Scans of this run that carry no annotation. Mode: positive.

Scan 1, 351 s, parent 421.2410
strong (>30%): 146.9866 221.0576 321.1533
medium (5-30%): 96.0884 118.0690 120.9652 122.0973 140.9661 145.1105 147.9907 171.1157 177.1317 203.0507 211.0940 296.1642 322.1548 347.8184 421.2433
weak (<5%): 93.0725 100.0581 109.9988 141.0918 168.1021 171.1328 188.0679 205.0961 221.0818 285.1554

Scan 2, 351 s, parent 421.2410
strong (>30%): 146.9855
medium (5-30%): 141.0885 203.0447 221.0675 321.1527 322.1610
weak (<5%): 108.0863 120.9685 145.1040 149.0985 222.0614 245.1161 321.1059

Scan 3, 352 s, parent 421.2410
strong (>30%): 146.9859 321.1497
medium (5-30%): 120.9744 141.0921 221.0607 421.2405
weak (<5%): 147.1211 147.9931 203.0502 221.9559

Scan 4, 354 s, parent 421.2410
strong (>30%): 146.9864 221.0608
medium (5-30%): 141.0924 147.0298 203.0515 321.1491
weak (<5%): 91.0620 95.0912 172.1236 421.2367

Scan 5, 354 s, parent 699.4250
strong (>30%): 105.0737
medium (5-30%): 89.0620 106.0765 121.0688 133.0893 147.0852 225.1333
weak (<5%): 77.0425 91.0592 103.0588 131.0908

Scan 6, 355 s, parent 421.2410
strong (>30%): 146.9855 221.0599
medium (5-30%): 91.0599 95.0903 141.0993 173.0602 203.0605 321.1538 336.1987 345.8115 421.2397
weak (<5%): 147.9845 149.1039 153.0752 270.2513 273.2394 318.8762 347.8423

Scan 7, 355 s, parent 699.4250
strong (>30%): 105.0732
medium (5-30%): 89.0633 106.0778 121.0692 131.0867 133.0906 147.0837 225.1331
weak (<5%): 103.0590

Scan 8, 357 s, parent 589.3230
strong (>30%): 589.3265
medium (5-30%): 142.0631 155.0727 171.0663
weak (<5%): 83.0157 95.0558 111.0446 112.0530 113.0596 126.0715 127.0390 139.0758 140.0848 141.0560 156.0793 186.0897 199.1049 200.1100 215.0963 233.0996 243.1278 248.1252 259.1244 260.1291 287.1448 393.1927 485.2625 486.2733

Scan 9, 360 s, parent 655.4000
strong (>30%): 105.0730
medium (5-30%): 89.0636 106.0761 121.0680 133.0895 147.0833 225.1347
weak (<5%): 103.0572 226.1415

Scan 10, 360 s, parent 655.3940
strong (>30%): 105.0738
medium (5-30%): 77.0402 89.0627 103.0596 121.0677 147.0846 225.1311 522.0459
weak (<5%): 106.0778 129.0723 131.0922 133.0895 165.0929 226.1415 269.1606

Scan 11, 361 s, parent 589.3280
strong (>30%): 589.3264
medium (5-30%): 112.0525 142.0650 155.0719 171.0681 243.1280
weak (<5%): 81.0372 83.0121 95.0509 98.0364 111.0442 111.0829 113.0622 116.0518 127.0407 139.0762 141.0554 148.1244 156.0783 169.1047 186.0882 199.1008 200.1095 215.0919 244.1252 259.1190 485.2593 587.4590

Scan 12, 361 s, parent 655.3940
strong (>30%): 105.0733
medium (5-30%): 89.0637 103.0572 106.0772 121.0684 147.0830 225.1321 522.0595
weak (<5%): 91.0599 131.0907 133.0926

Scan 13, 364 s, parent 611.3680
strong (>30%): 105.0737
medium (5-30%): 89.0638 103.0587 121.0681 225.1341
weak (<5%): 106.0749 122.0722 131.0836 133.0906 147.0823 148.0867 165.0948 390.0848

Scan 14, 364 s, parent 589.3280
strong (>30%): 589.3252
medium (5-30%): 142.0638 155.0728 171.0679
weak (<5%): 83.0119 97.0305 98.0393 111.0478 112.0533 113.0628 125.0656 126.0634 127.0421 139.0750 141.0552 156.0772 170.0993 184.1131 199.1007 200.1112 215.0930 243.1270 244.1259 259.1208 261.1354 287.1511 393.1975 423.2141

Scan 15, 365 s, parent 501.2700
strong (>30%): 501.2725
medium (5-30%): 112.0521 142.0621 142.1148 248.1127 291.1502 305.1437 397.2067
weak (<5%): 109.0376 111.0543 127.0443 131.0847 155.0742 157.0863 171.0706 173.9940 192.1496 206.0999 239.1067 248.1372 325.1509 351.1821 355.2856 397.3019 398.2134 404.0376 447.1078 491.7390

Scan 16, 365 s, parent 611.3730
strong (>30%): 105.0728
medium (5-30%): 89.0634 103.0582 106.0757 121.0686 133.0913 225.1336
weak (<5%): 136.0722 592.2993

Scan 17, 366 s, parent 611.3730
strong (>30%): 105.0730
medium (5-30%): 77.0406 89.0627 106.0779 121.0687 131.0893 147.0831 225.1336
weak (<5%): 79.0581 87.0478 93.0716 103.0587 184.0863 227.0972 392.0697 503.3149 592.5901

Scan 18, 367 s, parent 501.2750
strong (>30%): 501.2720
medium (5-30%): 69.0356 83.0146 111.0460 112.0511 115.0385 136.0942 137.0733 142.0629 181.1961 181.2348 189.0914 273.0627 275.1359 305.1427 380.1842 390.2701 403.2007 414.3338 423.2246 458.2829 486.3320
weak (<5%): 227.1233 280.0797 290.9940 303.2899 315.8566 363.9585

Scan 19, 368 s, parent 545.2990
strong (>30%): 545.2981
medium (5-30%): 111.0460 127.0406 156.0809 199.0997 349.1673
weak (<5%): 95.0507 112.0513 125.0594 142.0636 155.0697 157.0823 159.0430 171.0706 186.0923 215.0914 220.1146 243.1271 246.1086 291.1299 291.1441 307.1329 399.3018 423.2226 439.2236 441.2266 443.2366 527.3571

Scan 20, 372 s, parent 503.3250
strong (>30%): 82.0755 268.1492 459.3304
medium (5-30%): 71.0468 98.9657 105.0716 111.0485 112.0548 116.0536 133.0995 137.0759 144.0749 172.0670 195.0678 198.1176 234.1015 285.0142 289.2297 292.1727 339.0667 369.0808 377.1861 394.0765 398.2157 409.7997 425.8089 460.3293 494.2967

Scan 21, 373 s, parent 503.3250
strong (>30%): 459.3307 460.3354 503.3192
medium (5-30%): 137.0749 156.0803 171.0035 171.0624 172.0712 264.0597 289.1648 293.1522 306.1462 337.2700 353.2585 382.1854 387.7922 390.2444 393.2475 397.2141 398.1360 398.2120 407.7918 427.8784 464.3409
weak (<5%): 108.0814 128.0429 136.0553 205.0642

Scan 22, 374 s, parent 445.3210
strong (>30%): 77.0426 91.0587 93.0757 95.0886 105.0753 107.0892 117.0723 119.0882 129.0753 131.0908 133.1073 141.0765 143.0869 145.1030 155.0902 157.1043 159.1210 169.1074 171.1200 179.0887 183.1210 197.1350 211.1515 237.1706
medium (5-30%): 181.1018 207.1226 217.9408 251.1851

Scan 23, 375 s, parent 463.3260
strong (>30%): 91.0588 93.0708 95.0892 105.0734 119.0883 129.0724 131.0901 143.0894 145.1046 155.0854 157.1064 159.1217 169.1072 183.1211 197.1366
medium (5-30%): 81.0714 107.0896 117.0753 133.1075 141.0739 146.1115 171.1205 185.1329 195.1211 207.1169 209.1345 223.1496 237.1684

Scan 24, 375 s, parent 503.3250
strong (>30%): 459.3352 460.3400
medium (5-30%): 115.0421 137.0686 142.0648 161.0940 171.0765 190.0674 197.1287 199.0973 201.1023 217.1636 225.1652 274.1195 291.1405 292.2348 339.1411 344.0962 379.2348 397.1794 445.8908 458.9978 478.8150
weak (<5%): 74.0987 123.0827 347.2329 355.2568 488.2432

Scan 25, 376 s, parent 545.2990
strong (>30%): 545.2957
medium (5-30%): 93.0728 96.0920 111.0463 112.0586 127.0361 137.0727 156.0808 171.1088 199.1001 243.1270 259.1770 321.0585 406.3157 442.1208 455.2329 490.0123 542.2354
weak (<5%): 109.0813 131.0958 141.0564 167.0269 199.1461 215.0952 244.0454 343.2337 451.9586 514.2739

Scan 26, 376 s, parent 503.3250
strong (>30%): 379.2346 459.3325 460.3442
medium (5-30%): 81.0732 124.0250 130.0906 136.9317 159.0838 176.0133 176.1136 183.1186 237.2308 241.1963 268.1450 275.9925 294.1520 307.1374 318.1407 330.0942 339.1301 353.2595 361.2096 364.2805 383.6616 401.2000 407.8019 417.2818 461.3440

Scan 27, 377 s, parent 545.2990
strong (>30%): 545.2991
medium (5-30%): 128.0664 136.0708 137.0739 199.1029 221.0977 262.1827 299.1910 407.8044 429.3202 441.2179
weak (<5%): 84.0200 91.0590 98.0412 116.0599 141.0838 176.9960 204.0059 233.1384 257.1235 305.3757 382.1866 388.0642 401.2711 416.0777 423.8029 470.7752 506.8543

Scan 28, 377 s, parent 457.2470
strong (>30%): 457.2452
medium (5-30%): 81.0218 95.0867 97.0324 100.1100 127.0448 129.0189 129.0382 135.0870 171.0658 173.0663 202.1224 220.9818 221.1067 223.1741 233.0864 233.0988 245.1299 261.1883 263.1187 290.1467 302.1550 325.1722 334.0302 352.1719 366.1055 376.1000 429.3264

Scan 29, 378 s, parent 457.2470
strong (>30%): 457.2420
medium (5-30%): 127.0406 144.0710 156.0742 169.9743 206.1197 209.0854 221.1776 233.1377 252.0890 262.1111 263.1008 285.1941 293.1087 338.1487 353.1949 384.2563
weak (<5%): 136.0711 147.1151 161.0898 168.1198 202.0350 263.1177 316.1380 318.1557 333.1536 336.1634 431.1137

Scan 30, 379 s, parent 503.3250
strong (>30%): 503.3256
medium (5-30%): 62.9089 65.0392 112.0521 116.0586 136.0672 141.1716 141.9852 150.0857 154.0652 154.1265 159.1232 171.0717 173.0007 219.0778 230.1523 263.1790 272.0019 282.1318 283.1499 288.7465 337.1762 373.0895 379.1511 420.0695 459.3181 459.3441 460.3326

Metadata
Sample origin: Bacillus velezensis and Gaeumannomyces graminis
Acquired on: Xevo G2 Q-Tof
Preparation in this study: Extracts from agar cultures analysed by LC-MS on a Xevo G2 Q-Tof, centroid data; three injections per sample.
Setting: interaction zone
Treatment: co-culture with G. graminis
Dataset: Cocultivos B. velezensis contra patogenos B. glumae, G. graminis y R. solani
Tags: coculture
